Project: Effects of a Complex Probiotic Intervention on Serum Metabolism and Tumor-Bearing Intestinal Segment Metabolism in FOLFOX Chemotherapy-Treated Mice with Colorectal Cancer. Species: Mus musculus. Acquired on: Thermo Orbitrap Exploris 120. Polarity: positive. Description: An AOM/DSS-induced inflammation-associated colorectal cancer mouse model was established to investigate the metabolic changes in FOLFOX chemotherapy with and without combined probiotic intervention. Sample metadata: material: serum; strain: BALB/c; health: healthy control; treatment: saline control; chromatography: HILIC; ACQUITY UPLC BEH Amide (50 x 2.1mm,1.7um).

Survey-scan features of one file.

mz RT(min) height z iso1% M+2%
230.063 2.84 1.3e5 - - -
330.098 2.84 1.3e5 - - -
104.053 2.85 2.8e6 1 5 4
344.032 2.85 2.2e6 - - -
328.055 2.85 9.7e5 - - -
102.055 2.85 4.5e5 - - -
346.223 2.85 3.0e5 - - -
103.087 2.85 2.6e5 - - -
348.135 2.85 2.3e5 - - -
264.062 2.85 2.3e5 - - -
151.058 2.85 2.1e5 - - -
273.005 2.85 1.5e5 - - -
87.026 2.85 1.1e5 - - -
148.097 2.86 1.4e6 - - -
184.073 2.86 4.0e5 - - -
249.085 2.86 3.7e5 - - -
255.074 2.86 2.7e5 - - -
265.058 2.86 1.7e5 - - -
191.139 2.86 9.2e4 - - -
189.160 2.86 9.1e4 - - -
221.092 2.87 1.6e6 1 13 -
297.120 2.87 8.2e5 - - -
236.103 2.87 2.9e5 - - -
219.076 2.87 2.7e5 - - -
843.569 2.87 2.6e5 1 69 -
234.087 2.87 2.3e5 - - -
242.079 2.87 2.2e5 - - -
150.065 2.87 1.8e5 - - -
516.117 2.87 1.7e5 - - -
949.607 2.87 1.7e5 1 79 -
1039.080 2.87 1.5e5 - - -
246.022 2.87 1.4e5 - - -
825.092 2.87 1.3e5 - - -
813.408 2.87 1.2e5 - - -
958.092 2.87 1.1e5 - - -
523.048 2.88 3.1e6 1 16 15
751.095 2.88 2.9e6 1 23 28
398.034 2.88 2.5e6 - - -
376.051 2.88 2.5e6 - - -
163.978 2.88 2.2e6 - - -
876.110 2.88 1.9e6 1 33 33
108.011 2.88 1.7e6 - - -
648.063 2.88 1.2e6 1 37 17
585.555 2.88 9.8e5 1 52 -
539.021 2.88 9.7e5 - - -
127.021 2.88 9.1e5 - - -
1018.152 2.88 9.0e5 - - -
156.077 2.88 7.7e5 - - -
697.101 2.88 6.9e5 1 56 -
122.081 2.88 6.8e5 - - -
656.048 2.88 6.2e5 2 45 -
593.540 2.88 6.1e5 - - -
707.562 2.88 6.1e5 1 62 21
218.093 2.88 5.8e5 - - -
1023.105 2.88 5.7e5 1 49 42
768.122 2.88 5.4e5 1 64 -
718.555 2.88 5.4e5 1 59 -
710.569 2.88 5.2e5 1 72 -
688.588 2.88 4.9e5 1 69 -
770.070 2.88 4.7e5 2 53 -
594.540 2.88 4.3e5 - - -
781.062 2.88 4.0e5 1 80 -
699.576 2.88 4.0e5 2 52 -
896.082 2.88 3.9e5 1 59 88
895.084 2.88 3.7e5 - - -
144.982 2.88 3.7e5 - - -
832.577 2.88 3.5e5 - - -
127.019 2.88 3.4e5 - - -
273.018 2.88 3.2e5 - - -
833.575 2.88 3.1e5 - - -
378.046 2.88 2.6e5 - - -
648.563 2.88 2.6e5 - - -
835.583 2.88 2.6e5 - - -
143.048 2.88 2.5e5 - - -
957.591 2.88 2.5e5 - - -
958.587 2.88 2.5e5 - - -
960.596 2.88 2.5e5 1 66 -
237.087 2.88 2.4e5 - - -
836.582 2.88 2.3e5 - - -
711.070 2.88 2.2e5 - - -
541.017 2.88 2.2e5 - - -
697.602 2.88 2.1e5 - - -
1020.093 2.88 2.0e5 - - -
594.040 2.88 1.9e5 - - -
1148.117 2.88 1.9e5 - - -
782.565 2.88 1.9e5 - - -
130.050 2.88 1.8e5 - - -
768.624 2.88 1.8e5 - - -
235.071 2.88 1.8e5 - - -
781.563 2.88 1.7e5 - - -
833.074 2.88 1.6e5 - - -
1012.113 2.88 1.6e5 1 94 -
163.050 2.88 1.6e5 - - -
906.077 2.88 1.5e5 - - -
146.980 2.88 1.5e5 - - -
969.584 2.88 1.5e5 - - -
1085.612 2.88 1.3e5 - - -
888.596 2.88 1.2e5 - - -
112.051 2.88 1.2e5 - - -
1021.593 2.88 1.2e5 2 126 -
777.068 2.88 1.2e5 - - -
1032.089 2.88 1.1e5 - - -
223.006 2.88 1.1e5 - - -
763.581 2.88 1.0e5 - - -
1031.091 2.88 9.5e4 - - -
157.097 2.90 2.4e6 - - -
143.118 2.90 1.5e6 - - -
771.068 2.90 4.8e5 1 42 -
145.097 2.90 3.6e5 - - -
190.082 2.90 3.3e5 - - -
1021.094 2.90 3.0e5 1 49 -
824.591 2.90 2.8e5 1 81 -
762.083 2.90 2.6e5 - - -
255.134 2.90 2.6e5 - - -
274.165 2.90 2.2e5 - - -
887.098 2.90 2.1e5 1 88 -
708.063 2.90 2.1e5 - - -
895.582 2.90 1.5e5 - - -
771.565 2.90 1.3e5 - - -
84.044 2.90 1.3e5 - - -
265.093 2.90 1.0e5 - - -
171.076 2.91 1.3e6 - - -
89.035 2.91 1.3e6 - - -
582.547 2.91 1.2e6 1 47 -
645.055 2.91 8.5e5 1 59 -
162.076 2.91 7.0e5 - - -
116.071 2.91 6.7e5 - - -
160.097 2.91 6.2e5 - - -
84.081 2.91 5.6e5 - - -
574.559 2.91 4.9e5 2 54 -
168.044 2.91 4.3e5 - - -
249.098 2.91 4.0e5 - - -
583.048 2.91 4.0e5 - - -
637.070 2.91 3.8e5 1 55 -
575.557 2.91 3.5e5 - - -
352.129 2.91 3.4e5 - - -
645.556 2.91 3.2e5 1 51 -
152.071 2.91 2.9e5 - - -
763.082 2.91 2.6e5 - - -
88.039 2.91 2.5e5 - - -
227.103 2.91 2.4e5 - - -
520.540 2.91 2.1e5 - - -
129.102 2.91 1.7e5 - - -
178.071 2.91 1.5e5 - - -
183.077 2.91 1.3e5 - - -
114.055 2.91 1.3e5 - - -
228.135 2.91 8.5e4 - - -
270.010 2.92 2.6e6 - - -
398.021 2.92 2.1e6 1 22 -
180.087 2.92 1.7e6 - - -
106.086 2.92 1.6e6 - - -
383.116 2.92 1.4e6 1 14 -
198.097 2.92 1.2e6 - - -
396.524 2.92 1.2e6 - - -
457.532 2.92 1.2e6 1 31 -
397.021 2.92 1.2e6 - - -
332.517 2.92 1.1e6 - - -
520.040 2.92 9.4e5 1 41 -
104.071 2.92 7.3e5 - - -
276.155 2.92 6.7e5 - - -
133.097 2.92 5.8e5 - - -
244.108 2.92 5.4e5 1 17 -
664.031 2.92 5.1e5 - - -
789.047 2.92 4.8e5 1 41 35
914.060 2.92 3.9e5 - - -
404.510 2.92 3.6e5 - - -
235.027 2.92 3.1e5 - - -
458.033 2.92 3.0e5 - - -
286.108 2.92 2.9e5 - - -
270.511 2.92 2.7e5 - - -
333.515 2.92 2.5e5 - - -
145.050 2.92 2.4e5 - - -
144.066 2.92 2.4e5 - - -
250.081 2.92 2.1e5 - - -
160.037 2.92 2.1e5 - - -
354.145 2.92 2.0e5 - - -
306.994 2.92 1.6e5 - - -
916.056 2.92 1.5e5 - - -
726.538 2.92 1.5e5 - - -
309.166 2.92 1.2e5 - - -
174.113 2.92 9.5e4 - - -
469.047 2.93 3.1e6 1 13 9
262.552 2.93 2.2e6 - - -
524.096 2.93 1.7e6 1 17 -
200.044 2.93 1.6e6 - - -
328.055 2.93 1.6e6 1 20 18
137.071 2.93 1.5e6 1 8 -
290.076 2.93 1.3e6 - - -
453.070 2.93 1.1e6 1 35 -
579.082 2.93 8.2e5 - - -
288.983 2.93 6.0e5 - - -
263.061 2.93 4.6e5 - - -
271.008 2.93 4.4e5 - - -
204.995 2.93 4.4e5 - - -
276.101 2.93 3.4e5 - - -
99.092 2.93 2.8e5 - - -
330.010 2.93 2.6e5 - - -
273.006 2.93 2.1e5 - - -
459.103 2.93 1.8e5 - - -
409.112 2.93 1.6e5 - - -
153.033 2.93 1.6e5 - - -
399.079 2.93 1.3e5 - - -
140.068 2.93 1.2e5 - - -
189.018 2.93 1.0e5 - - -
280.042 2.93 8.2e4 - - -
72.081 2.94 2.7e6 - - -
390.106 2.94 1.9e6 - - -
392.105 2.94 9.3e5 1 22 -
282.013 2.94 8.2e5 - - -
74.024 2.94 5.8e5 - - -
307.026 2.94 3.0e5 - - -
579.151 2.94 1.6e5 - - -
188.103 2.94 1.4e5 - - -
158.996 2.94 1.3e5 - - -
323.000 2.94 1.1e5 - - -
266.173 2.94 1.1e5 - - -
126.055 2.94 1.1e5 - - -
228.084 2.94 1.1e5 - - -
309.043 2.94 1.0e5 - - -
330.098 2.94 9.6e4 - - -
139.062 2.94 8.4e4 - - -
406.080 2.95 1.4e6 - - -
241.093 2.95 7.8e5 - - -
243.095 2.95 5.1e5 - - -
263.074 2.95 4.0e5 - - -
101.071 2.95 2.8e5 - - -
168.077 2.95 2.8e5 - - -
153.088 2.95 2.8e5 - - -
430.162 2.95 2.7e5 - - -
161.129 2.95 1.9e5 - - -
595.126 2.95 1.8e5 - - -
302.085 2.95 1.6e5 - - -
169.986 2.95 1.6e5 - - -
288.087 2.95 1.6e5 - - -
230.064 2.95 1.5e5 - - -
203.150 2.95 1.0e5 - - -
279.048 2.95 9.2e4 - - -
138.103 2.95 8.5e4 - - -
181.109 2.95 8.1e4 - - -
126.066 2.95 7.9e4 - - -
501.199 2.95 7.5e4 - - -
161.092 2.95 6.6e4 - - -
170.093 2.95 6.0e4 - - -
175.144 2.95 6.0e4 - - -
104.107 2.96 2.9e6 - - -
120.048 2.96 1.1e6 - - -
127.098 2.96 1.0e6 1 6 -
169.059 2.96 5.4e5 - - -
102.037 2.96 4.6e5 - - -
269.111 2.96 3.9e5 - - -
129.066 2.96 2.9e5 - - -
232.118 2.96 2.3e5 - - -
184.090 2.96 2.2e5 - - -
241.080 2.96 1.8e5 - - -
365.047 2.96 1.7e5 - - -
145.134 2.96 1.7e5 - - -
429.058 2.96 1.7e5 - - -
378.129 2.96 1.6e5 - - -
318.059 2.96 1.3e5 - - -
183.113 2.96 1.2e5 - - -
92.017 2.96 9.2e4 - - -
225.207 2.96 9.1e4 - - -
158.973 2.96 8.8e4 - - -
279.093 2.96 7.8e4 - - -
171.113 2.96 7.4e4 - - -
363.145 2.96 6.8e4 - - -
216.134 2.96 6.6e4 - - -
482.405 2.96 6.1e4 - - -
162.113 2.98 1.4e6 - - -
130.098 2.98 8.7e5 - - -
158.013 2.98 6.1e5 - - -
262.165 2.98 4.0e5 - - -
216.054 2.98 3.4e5 - - -
196.023 2.98 3.0e5 - - -
200.023 2.98 2.8e5 - - -
146.081 2.98 2.3e5 - - -
112.087 2.98 2.2e5 - - -
379.064 2.98 2.0e5 - - -
232.154 2.98 1.9e5 - - -
200.077 2.98 1.9e5 - - -
188.176 2.98 1.8e5 - - -
309.138 2.98 1.3e5 - - -
234.027 2.98 1.3e5 - - -
185.960 2.98 1.1e5 - - -
497.320 2.98 1.1e5 - - -
183.085 2.98 1.1e5 - - -
73.078 2.98 9.7e4 - - -
189.160 2.98 9.7e4 - - -
141.005 2.98 9.3e4 - - -
228.196 2.98 9.1e4 - - -
100.076 2.98 8.5e4 - - -
346.072 2.98 8.3e4 - - -
145.109 2.98 8.3e4 - - -
80.050 2.98 8.1e4 - - -
182.032 2.98 8.1e4 - - -
166.051 2.98 7.7e4 - - -
332.134 2.98 7.7e4 - - -
570.458 2.98 6.4e4 - - -
116.082 2.98 6.2e4 - - -
526.432 2.98 6.1e4 - - -
759.573 2.98 5.9e4 - - -
188.128 2.99 1.3e6 - - -
293.063 2.99 1.1e6 - - -
144.102 2.99 1.1e6 - - -
375.099 2.99 7.4e5 - - -
446.136 2.99 4.1e5 - - -
402.098 2.99 3.0e5 - - -
356.147 2.99 2.9e5 - - -
200.068 2.99 2.5e5 - - -
304.061 2.99 2.0e5 - - -
142.086 2.99 1.4e5 - - -
74.060 2.99 1.3e5 - - -
180.979 2.99 1.2e5 - - -
197.140 2.99 1.1e5 - - -
331.061 2.99 9.3e4 - - -
172.097 2.99 9.2e4 - - -
198.124 2.99 9.0e4 - - -
116.986 2.99 8.9e4 - - -
290.269 2.99 6.1e4 - - -
318.191 3.00 1.2e6 - - -
180.102 3.00 1.9e5 - - -
380.256 3.00 1.7e5 - - -
116.107 3.00 7.1e4 - - -
267.111 3.01 2.1e6 - - -
241.155 3.01 1.1e6 - - -
182.081 3.01 5.8e5 - - -
164.128 3.01 1.4e5 - - -
165.055 3.01 8.7e4 - - -
279.110 3.02 1.4e6 - - -
294.929 3.02 1.1e6 1 7 -
85.029 3.02 4.5e5 - - -
205.121 3.02 3.7e5 - - -
256.983 3.02 3.3e5 - - -
145.050 3.02 3.0e5 - - -
350.896 3.02 2.7e5 - - -
257.993 3.02 2.7e5 - - -
201.934 3.02 2.4e5 - - -
225.970 3.02 2.1e5 - - -
226.105 3.02 2.1e5 - - -
396.791 3.02 1.7e5 - - -
249.964 3.02 1.6e5 - - -
313.900 3.02 1.3e5 - - -
574.719 3.02 1.2e5 - - -
382.272 3.02 1.1e5 - - -
411.877 3.02 1.1e5 - - -
591.387 3.02 1.0e5 - - -
633.987 3.03 3.1e6 - - -
397.114 3.03 3.0e6 - - -
544.175 3.03 1.5e6 - - -
389.952 3.03 1.2e6 1 10 27
392.906 3.03 1.1e6 1 10 21
180.872 3.03 8.7e5 - - -
291.975 3.03 7.4e5 - - -
166.951 3.03 5.5e5 - - -
414.763 3.03 5.5e5 - - -
139.915 3.03 5.4e5 - - -
278.952 3.03 5.1e5 - - -
376.929 3.03 4.6e5 1 21 44
487.930 3.03 4.5e5 - - -
429.887 3.03 3.9e5 - - -
454.833 3.03 3.7e5 - - -
274.910 3.03 3.2e5 - - -
347.941 3.03 3.2e5 - - -
112.896 3.03 3.1e5 - - -
670.720 3.03 2.9e5 - - -
356.856 3.03 2.7e5 - - -
588.860 3.03 2.6e5 - - -
416.895 3.03 2.4e5 - - -
770.682 3.03 2.3e5 - - -
572.740 3.03 2.0e5 - - -
473.782 3.03 2.0e5 - - -
527.867 3.03 1.9e5 - - -
182.058 3.03 1.8e5 - - -
294.879 3.03 1.7e5 - - -
532.805 3.03 1.7e5 - - -
489.928 3.03 1.6e5 - - -
293.973 3.03 1.6e5 - - -
276.850 3.03 1.6e5 - - -
672.699 3.03 1.6e5 - - -
208.014 3.03 1.5e5 - - -
572.883 3.03 1.3e5 - - -
433.846 3.03 1.2e5 - - -
178.951 3.03 1.2e5 - - -
634.741 3.03 1.2e5 - - -
510.798 3.03 1.0e5 - - -
431.770 3.03 9.6e4 - - -
547.361 3.03 9.1e4 - - -
612.815 3.03 9.0e4 - - -
666.761 3.04 2.7e6 1 14 37
568.783 3.04 2.4e6 1 11 43
96.928 3.04 2.3e6 - - -
395.098 3.04 2.1e6 1 17 16
486.838 3.04 1.6e6 - - -
428.796 3.04 1.4e6 - - -
330.819 3.04 1.4e6 - - -
583.891 3.04 1.4e6 - - -
764.738 3.04 1.4e6 - - -
316.920 3.04 1.3e6 - - -
485.914 3.04 1.3e6 - - -
724.803 3.04 1.2e6 - - -
